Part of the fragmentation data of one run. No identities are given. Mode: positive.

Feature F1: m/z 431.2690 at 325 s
319.1445 100
157.0700 35
124.1205 32
49.0612 29
246.1224 29
226.1013 28
261.1100 28
247.1226 27
369.8059 26
126.0348 25
149.0605 25
173.9907 25
314.1992 25
315.9480 24
189.1290 23
373.2317 23
258.9500 22
306.3150 22

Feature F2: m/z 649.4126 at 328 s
649.4125 100
603.4019 53
509.1654 34
321.9299 30
604.4222 29
155.0758 26
429.2515 26
443.7802 26
503.5045 26
545.3484 26
359.7930 24
348.9169 24
503.2991 24
266.0342 23
450.2522 23
489.8167 23
262.9043 22
353.2203 22

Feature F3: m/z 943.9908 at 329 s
442.0921 100
623.2415 94
424.4568 88
825.5772 86
762.7368 78
741.8239 76
792.0190 69
634.2308 67
700.0698 67
750.0757 67
705.0920 63
523.1738 61
726.8089 61
247.0568 59
549.7710 59
180.1080 57
240.0342 57
153.0501 55

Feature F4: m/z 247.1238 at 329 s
232.1012 100
231.0923 63
130.9664 55
245.1075 52
90.0936 45
150.0779 45
231.0601 45
181.8403 44
105.0762 42
98.9755 41
133.0631 40
167.0671 35
118.9707 34
167.9429 32
233.0855 32
187.0462 29
62.9175 25
146.0770 25

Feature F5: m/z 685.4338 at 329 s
685.4279 100
325.2740 35
451.0508 32
498.1062 31
398.2538 29
251.2540 26
438.2088 26
641.4641 25
308.8979 24
372.8701 24
471.1926 24
477.9565 24
393.2176 23
250.1793 22
364.1058 22
296.9784 21
582.8223 21
473.4289 20

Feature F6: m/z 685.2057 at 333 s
354.0975 100
355.1043 67
356.0934 57
547.2637 41
283.9739 34
197.0802 31
357.1804 30
652.3839 30
681.4796 30
509.9386 29
474.9549 27
506.9977 27
188.1450 26
299.0298 26
357.1066 26
448.8262 26
232.1659 25
375.1144 25

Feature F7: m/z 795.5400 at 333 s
795.5447 100
350.9016 24
540.8710 20
490.1828 19
650.3571 18
484.2038 16
553.7313 16
368.8766 15
491.9955 15
130.9916 15
494.2275 15
548.1580 15
491.1747 14
343.1416 14
473.0916 14
612.1716 14
422.2745 13
555.8784 13

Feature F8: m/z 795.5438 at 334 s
795.5416 100
506.9811 16
686.9200 16
97.0661 16
325.9315 15
309.1012 15
463.0373 15
463.3414 15
637.0766 14
585.4542 14
319.9585 14
455.8914 13
408.2258 12
710.0323 12
739.0950 12
657.3499 11
729.2155 11
752.3948 11

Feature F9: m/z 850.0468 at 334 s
808.0075 100
664.2159 30
343.1361 29
313.1208 25
142.9405 25
809.0039 24
291.9344 23
508.7708 23
675.9999 23
761.2211 23
807.1363 23
606.3109 22
327.2155 21
588.9653 21
626.9644 21
631.8677 21
493.1264 20
248.9125 19

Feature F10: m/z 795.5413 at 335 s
795.5464 100
216.9130 14
291.9308 13
398.8342 13
574.7355 12
410.7711 11
664.6620 11
497.1298 11
560.8023 11
344.1414 11
220.9209 10
617.0959 10
514.3707 10
577.0376 10
292.8736 9
489.0508 9
512.8281 9
507.0258 9

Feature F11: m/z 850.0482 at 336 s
807.9884 100
675.9819 42
327.9503 32
132.0598 31
451.9434 31
757.0477 28
256.9649 26
276.9709 25
345.1501 24
346.2195 24
158.9590 24
231.1631 24
810.0565 24
437.1765 23
208.0273 22
484.8170 22
635.9818 22
227.1260 21

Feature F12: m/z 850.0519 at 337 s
808.0007 100
675.9844 43
445.1694 40
225.1177 39
328.9603 38
808.9809 38
811.0082 35
282.9552 35
583.9572 34
672.9179 33
341.1939 31
436.1159 31
175.9838 30
338.9366 30
161.0056 30
412.1679 30
438.2007 29
753.5087 29

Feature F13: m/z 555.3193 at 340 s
289.1522 100
233.0885 42
234.0925 33
338.9953 26
472.2260 22
312.9305 21
473.1088 20
307.1656 19
274.1263 18
287.1995 18
251.0959 18
120.9655 17
291.1517 17
461.4624 15
177.0294 14
232.8578 14
290.1549 14
405.9327 14

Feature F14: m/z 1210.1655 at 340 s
289.1523 100
290.1522 25
307.1656 24
177.0336 16
192.9473 15
935.1898 14
805.5762 13
977.9509 13
405.2232 12
109.9755 12
234.0955 12
233.0808 11
944.0116 11
912.8051 10
289.1083 10
819.4871 10
291.1526 10
677.1220 10

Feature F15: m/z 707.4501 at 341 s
89.0595 100
359.2234 96
704.8759 96
167.1135 94
314.9512 94
415.2284 94
371.9486 92
633.0438 92
125.9052 90
438.9469 90
526.0598 90
607.2520 86
333.9499 84
537.3265 84
465.9883 82
322.9738 80
380.1385 80
440.2781 80

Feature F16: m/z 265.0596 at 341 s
98.9848 100
147.1133 16
155.0511 12
137.0930 12
95.0860 10
204.1444 10
112.0748 10
224.0797 8
168.9815 8
195.8806 8
237.1445 5
209.1455 3

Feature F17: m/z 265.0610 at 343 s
98.9847 100
221.8952 29
105.0661 27
165.0665 27
189.0742 25
190.0690 25
142.9094 23
223.1243 23
236.1402 23
165.0128 22
133.1025 20
153.9650 20
163.0984 20
169.8882 20
151.9883 19
249.0505 19
248.1373 16
241.8446 14

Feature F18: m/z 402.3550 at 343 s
283.2638 100
284.2691 19
283.0221 16
133.9996 15
359.1516 15
249.0851 14
283.1359 13
301.1639 13
190.0168 12
279.7502 12
382.0072 12
268.8824 12
278.9485 12
283.1895 12
116.0538 12
207.0209 11
142.9975 10
285.2771 10

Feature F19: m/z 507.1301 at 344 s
265.0599 100
267.0539 77
266.0605 66
505.3345 41
452.7690 40
352.0845 31
337.1986 31
447.1834 28
346.2122 27
467.8852 27
163.1137 26
204.0905 26
204.9557 26
338.3984 25
383.0897 25
311.1797 24
434.2145 24
458.3723 24

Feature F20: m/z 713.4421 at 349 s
713.4409 100
407.1913 18
477.0001 17
454.1464 16
289.9517 15
373.1627 15
451.5078 15
277.8893 15
302.1977 15
316.1852 15
126.8988 15
235.1626 14
303.1326 14
341.2492 14
670.4731 14
441.1599 14
600.2637 14
418.2270 14

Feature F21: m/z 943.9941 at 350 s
943.9958 100
532.9299 50
367.1929 47
732.6057 44
646.9207 42
362.9110 41
475.8621 41
500.2770 40
454.8722 38
284.3163 37
133.0659 36
610.8627 36
474.9464 35
462.9774 35
583.5778 34
644.3819 34
854.3207 34
226.9492 33

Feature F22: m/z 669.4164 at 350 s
669.4194 100
199.0888 11
342.0587 11
597.3223 11
386.2399 10
271.1458 10
493.2724 10
287.1457 10
175.0294 10
400.6530 10
318.1739 9
501.7917 9
276.1172 8
326.7478 8
385.2236 8
262.9337 8
440.2659 8
465.9328 8

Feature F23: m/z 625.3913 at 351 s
625.3908 100
213.1134 8
186.0904 7
151.0966 7
155.0720 7
201.0679 7
494.2852 7
131.9044 6
170.9484 6
171.0655 6
347.1499 6
215.1003 6
359.1935 6
409.3365 6
176.9648 6
216.1254 6
386.0209 6
339.2961 6

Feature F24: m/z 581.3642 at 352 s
581.3642 100
243.1181 10
297.2412 8
381.1599 6
296.1630 6
470.2431 6
171.0583 5
200.0989 5
260.1333 5
127.0333 5
371.0089 5
353.3592 5
439.3600 5
107.9644 5
201.0820 5
326.1687 5
184.1263 5
525.6629 5

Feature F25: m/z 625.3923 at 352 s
625.3917 100
307.1474 31
623.4012 31
622.4216 26
409.1674 23
354.1640 23
343.2043 23
337.2717 22
452.9893 21
148.9537 20
347.8548 20
128.9540 20
342.1690 19
220.9378 19
433.1328 19
586.2925 19
340.3013 19
557.9969 19

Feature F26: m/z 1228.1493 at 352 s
307.1417 100
308.1479 16
944.9745 10
943.9851 9
576.1776 8
267.2402 8
567.3068 8
496.1276 8
260.1590 8
333.0196 7
368.9340 7
864.0106 7
267.8946 7
599.8494 7
815.8451 6
855.2748 6
307.7974 6
308.3144 6

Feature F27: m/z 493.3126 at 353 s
493.3145 100
171.0623 12
283.2633 8
324.2376 8
112.0432 7
277.0140 7
155.0708 7
156.1037 6
221.0363 6
400.7842 6
421.1993 6
421.2069 6
212.1439 6
261.0843 6
391.0107 6
316.1002 6
413.8304 6
484.9836 6

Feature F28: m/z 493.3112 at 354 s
493.3117 100
383.1467 19
299.9251 13
205.0496 13
142.0626 13
147.1228 13
155.0679 12
259.1089 12
374.0048 12
419.1797 12
179.0225 11
346.8492 11
219.8423 11
263.1754 11
392.2039 11
118.8883 11
240.8891 11
243.1215 11

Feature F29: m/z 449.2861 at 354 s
449.2845 100
188.9784 15
382.8867 13
384.2549 12
298.1148 12
314.1039 12
96.0549 12
202.1048 12
242.1232 12
359.2420 12
172.9631 11
240.9880 11
337.1499 11
128.9652 11
383.0971 11
356.8393 10
401.1865 10
223.9843 10

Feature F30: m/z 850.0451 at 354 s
807.9897 100
808.9971 53
696.9715 27
323.1632 26
279.1479 25
172.0818 24
554.0119 24
349.1177 24
478.9186 23
735.0310 23
406.9396 22
232.9184 21
685.4180 21
226.9579 21
563.9549 21
677.9817 21
185.1051 20
401.0869 20

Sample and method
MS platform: maXis
Run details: run type: standard; dose: 10 µM; extract: methanol
Title: NIH Pharmacologically Active Library
MassIVE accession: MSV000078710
